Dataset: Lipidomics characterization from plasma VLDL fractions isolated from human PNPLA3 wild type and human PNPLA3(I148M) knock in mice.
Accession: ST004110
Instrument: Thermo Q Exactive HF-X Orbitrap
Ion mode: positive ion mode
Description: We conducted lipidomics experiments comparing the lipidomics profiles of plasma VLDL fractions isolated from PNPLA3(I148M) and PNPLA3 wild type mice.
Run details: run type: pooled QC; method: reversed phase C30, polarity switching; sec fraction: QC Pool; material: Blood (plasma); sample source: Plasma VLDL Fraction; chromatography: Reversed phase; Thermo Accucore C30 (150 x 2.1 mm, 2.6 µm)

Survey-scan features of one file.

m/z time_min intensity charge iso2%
852.2514 11.14 2.4e5 - -
277.1284 11.14 2.3e5 - -
493.4730 11.16 5.9e5 1 -
315.1223 11.16 1.9e5 - -
308.2431 11.16 1.8e5 - -
833.2734 11.17 2.6e5 - -
834.2739 11.17 2.2e5 - -
659.5139 11.17 2.0e5 - -
265.2386 11.17 1.9e5 - -
344.1760 11.17 1.8e5 - -
232.1121 11.17 1.8e5 - -
213.1710 11.17 1.7e5 - -
851.2525 11.19 2.3e5 - -
757.2622 11.19 2.0e5 1 -
822.2170 11.25 6.4e5 1 56
255.1062 11.25 4.0e5 - -
689.5594 11.28 8.2e5 1 12
413.2661 11.28 3.2e5 1 -
804.5546 11.31 5.6e5 1 -
792.5547 11.32 4.3e5 1 -
272.1549 11.35 2.0e5 - -
892.2995 11.37 2.3e5 1 78
288.9218 11.38 2.4e5 - -
640.1951 11.39 1.9e5 - -
213.1095 11.41 2.2e5 - -
275.1235 11.41 2.2e5 - -
770.2766 11.42 2.4e5 1 -
393.3387 11.46 3.2e5 - -
774.2175 11.49 4.6e5 1 47
670.1514 11.49 3.0e5 1 42
818.5697 11.49 1.8e5 1 -
876.5605 11.51 7.0e5 1 11
599.5038 11.51 2.7e5 1 -
719.5714 11.51 2.1e5 - -
820.2046 11.53 3.5e5 1 -
652.1951 11.54 9.8e5 1 37
293.2333 11.57 2.7e5 - -
235.1300 11.57 2.0e5 - -
785.5797 11.59 2.0e5 - -
276.1067 11.59 1.8e5 - -
341.1931 11.59 1.7e5 - -
240.1452 11.60 1.7e5 - -
902.5761 11.63 4.4e5 1 -
802.2486 11.63 4.2e5 - -
803.2496 11.63 4.0e5 1 32
758.2772 11.66 5.6e5 1 46
209.1007 11.68 6.1e5 - -
852.5603 11.69 2.5e5 - -
705.6387 11.69 2.0e5 - -
283.2243 11.71 1.8e5 - -
820.2051 11.74 6.1e5 1 70
768.5546 11.74 4.7e5 1 -
393.3382 11.76 3.5e5 - -
985.2345 11.81 4.3e5 1 51
325.1616 11.81 1.7e5 - -
596.1692 11.82 5.5e5 1 37
984.2339 11.82 4.1e5 - -
243.1563 11.84 2.0e5 - -
331.1124 11.84 2.0e5 - -
355.2816 11.85 5.0e5 - -
832.5857 11.85 3.1e5 1 -
215.0791 11.87 2.0e5 - -
984.2795 11.88 1.0e6 1 72
794.5703 11.88 3.0e5 1 -
217.1046 11.90 8.0e5 - -
989.2295 11.90 2.0e5 1 89
219.1449 11.90 1.7e5 - -
760.2380 11.91 3.4e5 1 49
640.5877 11.91 1.7e5 - -
816.2643 11.93 6.8e5 - -
817.2650 11.93 5.9e5 - -
818.2782 11.96 6.6e5 1 60
700.1983 11.96 2.1e5 1 -
295.1877 12.00 1.9e5 - -
457.2772 12.00 1.7e5 - -
861.2315 12.01 5.7e5 1 64
818.2634 12.04 3.9e5 1 -
570.5474 12.04 2.0e5 - -
704.6601 12.06 4.0e5 - -
847.6039 12.06 3.1e5 1 -
668.6174 12.09 9.3e5 - -
730.6804 12.09 4.3e5 1 -
770.5697 12.12 7.7e5 - -
276.1190 12.12 2.7e5 - -
399.3083 12.13 2.9e5 - -
262.1130 12.13 1.9e5 - -
508.5817 12.15 3.9e5 - -
800.7256 12.15 2.8e5 - -
710.6957 12.15 2.6e5 - -
722.5899 12.15 2.5e5 - -
744.7004 12.16 4.4e5 - -
749.7242 12.16 3.6e5 1 -
771.5732 12.16 3.4e5 - -
723.7079 12.16 2.6e5 - -
376.3185 12.16 2.6e5 - -
839.7921 12.16 2.3e5 - -
327.1775 12.16 2.0e5 - -
297.2033 12.16 1.8e5 - -
679.6354 12.16 1.8e5 - -
860.7644 12.18 6.6e5 - -
758.6774 12.18 2.5e5 - -
680.5787 12.18 2.2e5 - -
351.3297 12.18 2.0e5 - -
353.1546 12.18 1.9e5 - -
770.6910 12.19 9.4e5 1 20
667.6618 12.19 9.4e5 1 -
769.6911 12.19 7.6e5 - -
861.2304 12.19 7.4e5 1 57
709.6916 12.19 7.1e5 - -
753.7200 12.19 5.6e5 1 -
755.6783 12.19 5.6e5 - -
798.7206 12.19 4.7e5 1 -
814.7152 12.19 3.9e5 1 -
547.3997 12.19 2.7e5 - -
786.6837 12.19 2.4e5 - -
203.1390 12.19 2.1e5 - -
829.0527 12.19 2.1e5 - -
740.5776 12.19 2.0e5 - -
333.1881 12.19 2.0e5 - -
686.6635 12.19 1.9e5 - -
743.6774 12.21 1.1e6 1 -
201.8944 12.21 6.8e5 - -
227.1138 12.21 4.7e5 - -
906.2577 12.21 4.0e5 1 -
887.2470 12.21 3.0e5 - -
700.6361 12.21 2.8e5 - -
281.1355 12.21 2.7e5 - -
477.4783 12.21 2.5e5 - -
839.1752 12.21 2.4e5 - -
331.1723 12.21 2.3e5 - -
760.6708 12.21 2.0e5 - -
905.2578 12.22 4.1e5 - -
208.5555 12.22 1.8e5 - -
859.7612 12.23 9.7e5 - -
806.4813 12.23 9.0e5 1 -
201.8885 12.23 6.3e5 - -
896.5401 12.23 3.2e5 - -
756.6810 12.23 3.1e5 - -
393.3204 12.25 2.8e5 - -
669.6204 12.25 2.7e5 - -
202.1443 12.25 2.2e5 - -
422.7617 12.26 5.3e5 2 -
301.4900 12.26 1.9e5 - -
214.1296 12.26 1.9e5 - -
268.1762 12.26 1.7e5 - -
706.5382 12.28 5.3e5 1 -
224.8582 12.28 5.2e5 - -
725.5573 12.28 4.0e5 1 -
663.6400 12.28 2.6e5 - -
445.3678 12.28 2.6e5 - -
209.1535 12.28 2.4e5 - -
1067.3288 12.29 1.1e6 1 -
1065.3308 12.29 8.2e5 - -
755.5561 12.29 7.2e5 - -
249.8247 12.29 5.4e5 - -
208.1193 12.29 5.4e5 - -
371.1011 12.29 5.1e5 - -
250.3240 12.29 3.5e5 - -
203.1389 12.29 3.5e5 - -
207.1602 12.29 3.5e5 - -
208.1422 12.29 3.4e5 - -
888.2326 12.29 2.7e5 - -
223.1181 12.29 2.4e5 - -
208.1470 12.29 2.3e5 - -
437.3603 12.29 2.3e5 - -
1066.3295 12.31 9.6e5 - -
854.5674 12.31 8.8e5 1 -
249.8166 12.31 7.8e5 - -
249.5665 12.31 7.7e5 - -
250.0661 12.31 7.4e5 2 -
249.5746 12.31 5.7e5 - -
1039.3151 12.31 5.7e5 - -
250.0742 12.31 5.2e5 - -
1000.1671 12.31 4.7e5 - -
250.3163 12.31 4.3e5 - -
333.2996 12.31 3.7e5 - -
344.2279 12.31 3.1e5 - -
269.1719 12.31 2.9e5 - -
445.1199 12.31 2.8e5 - -
223.1917 12.31 2.7e5 - -
253.0836 12.31 2.7e5 - -
331.1123 12.31 2.6e5 - -
505.5088 12.31 2.6e5 - -
1040.3052 12.32 1.0e6 - -
224.8538 12.32 6.0e5 - -
963.2517 12.32 4.9e5 1 -
253.1407 12.32 3.2e5 - -
319.1725 12.32 2.8e5 - -
303.1795 12.32 2.7e5 - -
257.1244 12.32 2.5e5 - -
268.1095 12.34 6.2e5 - -
681.5788 12.34 4.2e5 - -
352.3208 12.34 4.2e5 - -
218.1329 12.34 3.5e5 - -
556.5300 12.34 3.3e5 - -
281.1717 12.34 2.5e5 - -
235.1551 12.34 1.9e5 - -
229.1658 12.34 1.8e5 - -
279.1062 12.35 3.8e5 - -
263.1249 12.35 2.8e5 - -
411.3510 12.35 2.5e5 - -
1041.3039 12.37 8.9e5 1 -
792.5900 12.37 4.4e5 - -
439.3824 12.37 4.1e5 - -
223.0698 12.37 4.0e5 - -
237.0958 12.37 3.6e5 - -
381.1492 12.37 3.5e5 - -
549.5357 12.37 3.4e5 - -
360.3235 12.37 3.1e5 - -
337.1590 12.37 2.1e5 - -
521.5045 12.38 8.1e5 - -
209.1012 12.38 4.9e5 - -
336.3107 12.38 4.3e5 - -
720.6369 12.38 3.6e5 - -
761.6894 12.38 3.5e5 - -
354.3365 12.38 3.0e5 - -
339.3449 12.38 2.7e5 - -
259.1400 12.38 2.7e5 - -
494.4762 12.38 2.6e5 - -
683.6089 12.39 6.5e5 - -
395.3512 12.39 4.4e5 - -
339.1387 12.39 3.9e5 - -
323.2983 12.39 3.8e5 - -
281.1219 12.39 3.6e5 - -
265.0906 12.39 3.5e5 - -
386.3781 12.39 3.4e5 - -
256.1755 12.39 2.9e5 - -
231.1450 12.39 2.9e5 - -
384.3470 12.39 2.6e5 - -
270.2425 12.39 2.5e5 - -
301.4860 12.39 2.2e5 - -
229.1547 12.39 2.1e5 - -
269.0644 12.41 6.1e5 - -
283.0800 12.41 5.9e5 - -
353.1544 12.41 4.7e5 - -
346.3329 12.41 4.2e5 - -
215.1139 12.41 3.9e5 - -
786.6846 12.41 3.8e5 - -
474.3904 12.41 3.7e5 - -
221.1397 12.41 3.6e5 - -
755.6778 12.41 3.3e5 - -
268.1019 12.41 3.3e5 - -
731.6660 12.41 2.9e5 - -
551.2406 12.41 2.7e5 - -
392.3135 12.41 2.6e5 - -
339.1773 12.41 2.4e5 - -
235.1301 12.41 2.1e5 - -
408.3084 12.42 8.4e5 - -
786.5251 12.42 4.3e5 - -
741.5546 12.42 3.7e5 - -
522.5073 12.42 3.4e5 - -
341.1085 12.42 3.4e5 - -
315.1773 12.42 3.3e5 - -
213.1597 12.42 3.2e5 - -
609.8978 12.42 3.1e5 - -
688.5207 12.42 2.9e5 - -
276.1065 12.42 2.9e5 - -
213.1096 12.42 2.7e5 - -
288.2531 12.42 2.5e5 - -
746.6601 12.44 6.7e5 - -
831.6286 12.44 6.6e5 - -
251.1113 12.44 5.4e5 - -
740.6017 12.44 3.5e5 - -
700.6066 12.44 3.2e5 - -
578.1272 12.44 2.9e5 - -
281.0514 12.44 2.7e5 - -
665.6032 12.44 2.3e5 - -
337.2343 12.44 2.0e5 - -
415.1273 12.45 1.1e6 - -
355.0694 12.45 9.0e5 1 -
612.1242 12.45 7.9e5 - -
413.2661 12.45 5.4e5 - -
744.6748 12.45 5.4e5 - -
273.1668 12.45 5.2e5 - -
409.3128 12.45 4.1e5 - -
577.1271 12.45 4.0e5 - -
801.2639 12.45 3.8e5 - -
798.7195 12.45 3.4e5 - -
814.7153 12.45 3.3e5 - -
710.6165 12.45 3.2e5 - -
237.1340 12.45 2.9e5 - -
682.2231 12.45 2.8e5 - -
227.1754 12.45 2.6e5 - -
360.1803 12.45 2.5e5 - -
255.1063 12.45 1.9e5 - -
729.5915 12.47 7.9e5 - -
303.1173 12.47 6.9e5 - -
721.5863 12.47 6.1e5 - -
610.4593 12.47 4.9e5 1 -
760.6711 12.47 3.7e5 - -
306.2719 12.47 3.4e5 - -
406.3292 12.47 3.3e5 - -
299.1099 12.47 3.2e5 - -
233.0785 12.47 2.9e5 - -
255.1814 12.47 2.6e5 - -
277.2384 12.47 2.6e5 - -
207.1603 12.47 2.4e5 - -
297.1218 12.47 2.1e5 - -
420.3315 12.47 2.0e5 - -
739.5976 12.48 6.5e5 - -
681.2215 12.48 2.7e5 - -
215.0790 12.48 2.4e5 - -
227.1866 12.48 2.3e5 - -
309.2033 12.48 2.0e5 - -
337.1044 12.50 9.4e5 - -
672.5254 12.50 2.5e5 - -
317.1568 12.50 2.4e5 - -
325.1612 12.50 2.4e5 - -
288.9218 12.50 2.0e5 - -
213.0868 12.51 2.3e5 - -
283.2244 12.51 2.0e5 - -
219.1451 12.51 2.0e5 - -
443.1827 12.51 1.7e5 - -
364.3420 12.53 2.6e5 - -
786.5046 12.53 2.4e5 - -
897.2382 12.54 3.3e5 1 -
896.2354 12.54 3.2e5 - -
226.1912 12.54 2.2e5 - -
858.6000 12.55 3.5e5 1 -
430.3803 12.55 1.8e5 - -
455.3774 12.55 1.8e5 - -
329.1933 12.55 1.7e5 - -
966.3185 12.57 1.9e5 - -
202.1379 12.57 1.8e5 - -
782.5043 12.58 9.2e5 1 -
872.5400 12.58 3.1e5 - -
785.6873 12.58 2.3e5 - -
213.0981 12.58 2.0e5 - -
343.1540 12.58 1.9e5 - -
782.7517 12.58 1.8e5 - -
790.5387 12.60 8.8e5 1 -
820.5255 12.60 3.3e5 1 -
866.5231 12.60 2.6e5 - -
801.5447 12.60 2.6e5 2 -
254.1611 12.60 1.8e5 - -
875.7568 12.61 2.9e5 - -
826.6081 12.61 2.6e5 - -
940.5268 12.61 2.4e5 - -
793.5608 12.63 5.5e5 2 -
739.5726 12.63 5.3e5 1 -
805.0532 12.63 3.4e5 - -
659.5135 12.63 2.3e5 - -
782.1592 12.63 2.1e5 - -
782.9615 12.63 2.0e5 - -
241.1294 12.63 1.9e5 - -
242.0347 12.63 1.8e5 - -
410.7619 12.64 6.4e5 2 -
376.3186 12.64 3.4e5 - -
230.2478 12.64 2.5e5 - -
468.7920 12.64 2.4e5 - -
359.1673 12.64 2.2e5 - -
203.1503 12.64 1.9e5 - -
782.4130 12.66 2.1e5 - -
873.5435 12.66 1.9e5 - -
747.6644 12.66 1.9e5 - -
274.2015 12.66 1.7e5 - -
860.7638 12.66 1.7e5 - -
722.5896 12.67 3.3e5 - -
830.5669 12.69 9.5e5 - -
751.6332 12.69 2.4e5 - -
374.3029 12.69 2.4e5 - -
659.6048 12.69 2.3e5 - -
344.1760 12.69 2.2e5 - -
269.1973 12.69 2.1e5 - -
249.1707 12.69 2.1e5 - -
689.6438 12.69 2.0e5 - -
202.1477 12.69 1.8e5 - -
437.3605 12.69 1.8e5 - -
679.5755 12.70 7.0e5 1 -
202.1422 12.70 2.8e5 - -
285.1670 12.72 2.8e5 - -
262.1130 12.72 1.8e5 - -
430.3644 12.72 1.7e5 - -
345.1883 12.72 1.7e5 - -
350.2665 12.75 2.5e5 - -
497.4242 12.75 2.1e5 - -
831.5707 12.76 4.1e5 - -
726.6115 12.76 2.2e5 - -
820.5859 12.79 7.7e5 1 -
246.1278 12.79 3.3e5 - -
792.5537 12.79 2.6e5 - -
253.2022 12.79 2.6e5 - -
250.9877 12.81 7.3e5 - -
651.5668 12.81 4.5e5 - -
758.3957 12.81 4.0e5 - -
243.1089 12.81 3.3e5 - -
243.1451 12.81 2.6e5 - -
415.3030 12.81 2.0e5 - -
398.7617 12.82 6.7e5 - -
758.9416 12.82 4.5e5 - -
797.5287 12.82 3.0e5 - -
1148.3427 12.82 2.7e5 2 -
1059.2566 12.82 2.6e5 - -
393.3203 12.82 2.6e5 - -
701.5833 12.82 2.3e5 - -
790.5871 12.82 2.1e5 - -
268.1398 12.82 2.0e5 - -
293.2696 12.82 1.9e5 - -
781.0533 12.83 9.7e5 1 -
848.5395 12.83 5.9e5 1 -
